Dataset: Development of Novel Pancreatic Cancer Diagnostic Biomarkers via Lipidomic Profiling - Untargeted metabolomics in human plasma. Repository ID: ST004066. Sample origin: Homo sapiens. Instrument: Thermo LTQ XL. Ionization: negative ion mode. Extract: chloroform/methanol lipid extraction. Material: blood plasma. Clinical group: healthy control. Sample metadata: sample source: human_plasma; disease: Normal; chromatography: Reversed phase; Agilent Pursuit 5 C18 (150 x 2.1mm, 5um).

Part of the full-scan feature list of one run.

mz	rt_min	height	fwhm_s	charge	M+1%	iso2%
299.3	4.51	4.1e5	5	-	-	-
325.2	4.51	2.1e5	3	-	-	-
341.3	4.53	4.7e5	11	-	-	-
355.3	4.53	3.4e5	17	-	-	-
325.3	4.53	1.1e5	7	-	-	-
480.3	4.54	3.5e5	4	-	-	-
329.2	4.55	6.6e5	4	1	24	-
271.2	4.55	8.0e4	11	-	-	-
568.4	4.56	1.3e6	6	1	29	-
173.1	4.60	1.3e5	8	-	-	-
257.2	4.60	9.1e4	11	-	-	-
243.2	4.60	8.7e4	9	-	-	-
187.1	4.60	8.3e4	6	-	-	-
215.2	4.60	6.9e4	6	-	-	-
465.3	4.63	1.2e6	5	1	30	-
229.2	4.63	1.1e5	9	-	-	-
201.1	4.63	8.7e4	7	-	-	-
493.4	4.63	7.9e4	3	-	-	-
187.1	4.63	7.7e4	8	-	-	-
365.2	4.67	8.6e4	2	-	-	-
299.3	4.73	4.1e5	7	-	-	-
255.2	4.76	2.0e6	3	1	16	-
301.2	4.76	5.0e5	3	-	-	-
305.2	4.76	3.1e5	3	-	-	-
353.3	4.76	2.7e5	10	-	-	-
339.3	4.76	2.5e5	9	-	-	-
181.0	4.76	2.4e5	14	-	-	-
113.0	4.77	1.0e6	13	-	-	-
327.3	4.77	9.1e5	6	1	21	-
355.3	4.77	8.4e5	10	1	20	-
341.3	4.77	8.1e5	10	1	21	-
369.3	4.77	6.1e5	4	-	-	-
313.3	4.77	4.3e5	9	-	-	-
383.3	4.77	3.2e5	9	-	-	-
325.3	4.77	2.5e5	6	-	-	-
381.3	4.77	2.4e5	10	-	-	-
367.3	4.77	2.2e5	10	-	-	-
281.2	4.83	6.4e6	4	1	19	-
331.3	4.83	5.8e5	4	-	-	-
327.3	4.84	1.2e6	4	1	19	-
369.3	4.84	4.9e5	5	-	-	-
563.5	4.84	3.8e5	4	-	-	-
395.3	4.84	1.4e5	7	-	-	-
493.3	4.85	2.3e5	3	-	-	-
297.2	4.87	2.1e5	4	-	-	-
397.4	4.88	1.8e5	4	-	-	-
249.0	4.88	1.7e5	15	-	-	-
393.3	4.90	2.5e5	3	-	-	-
285.2	4.92	7.0e4	4	-	-	-
187.1	4.93	7.9e4	4	-	-	-
229.2	4.93	7.3e4	15	-	-	-
271.2	4.93	6.8e4	3	-	-	-
201.1	4.93	5.7e4	3	-	-	-
173.1	4.94	8.8e4	16	-	-	-
103.0	4.95	8.0e4	13	-	-	-
377.3	5.00	2.6e6	5	1	21	-
379.3	5.00	8.2e5	5	1	21	-
387.3	5.00	4.3e5	5	1	21	-
404.3	5.00	2.9e5	5	1	22	-
346.2	5.01	2.9e5	5	-	-	-
564.3	5.01	2.7e5	5	1	38	-
201.1	5.06	5.9e4	14	-	-	-
257.2	5.07	6.5e4	18	-	-	-
313.3	5.07	4.7e4	6	-	-	-
173.1	5.08	8.5e4	11	-	-	-
271.2	5.08	5.7e4	14	-	-	-
187.1	5.12	8.5e4	15	-	-	-
243.2	5.12	7.0e4	22	-	-	-
201.1	5.12	6.2e4	8	-	-	-
447.4	5.12	5.2e4	11	-	-	-
250.1	5.12	5.1e4	10	-	-	-
243.2	5.13	6.0e4	8	-	-	-
215.1	5.13	5.3e4	13	-	-	-
215.2	5.13	5.0e4	7	-	-	-
405.3	5.15	8.1e4	13	-	-	-
391.3	5.15	7.8e4	12	-	-	-
857.5	5.16	7.0e4	5	-	-	-
419.3	5.23	8.1e4	13	-	-	-
257.2	5.23	5.7e4	4	-	-	-
397.4	5.24	9.3e4	18	-	-	-
433.3	5.24	6.6e4	11	-	-	-
383.4	5.30	2.2e5	9	-	-	-
397.4	5.30	1.8e5	8	-	-	-
319.2	5.30	1.6e5	5	-	-	-
381.3	5.30	7.6e4	6	-	-	-
409.4	5.30	7.2e4	4	-	-	-
367.3	5.30	7.2e4	5	-	-	-
395.4	5.30	6.8e4	5	-	-	-
425.4	5.30	6.3e4	8	-	-	-
249.0	5.30	5.8e4	6	-	-	-
283.3	5.30	4.1e5	4	-	-	-
369.3	5.30	2.1e5	13	-	-	-
411.4	5.30	1.4e5	11	-	-	-
329.3	5.30	9.8e4	3	-	-	-
370.3	5.31	1.1e5	5	-	-	-
139.0	5.33	1.1e5	44	-	-	-
165.0	5.33	6.4e4	53	-	-	-
372.3	5.34	3.2e5	3	-	-	-
374.3	5.34	9.8e4	2	-	-	-
353.3	5.34	8.2e4	6	-	-	-
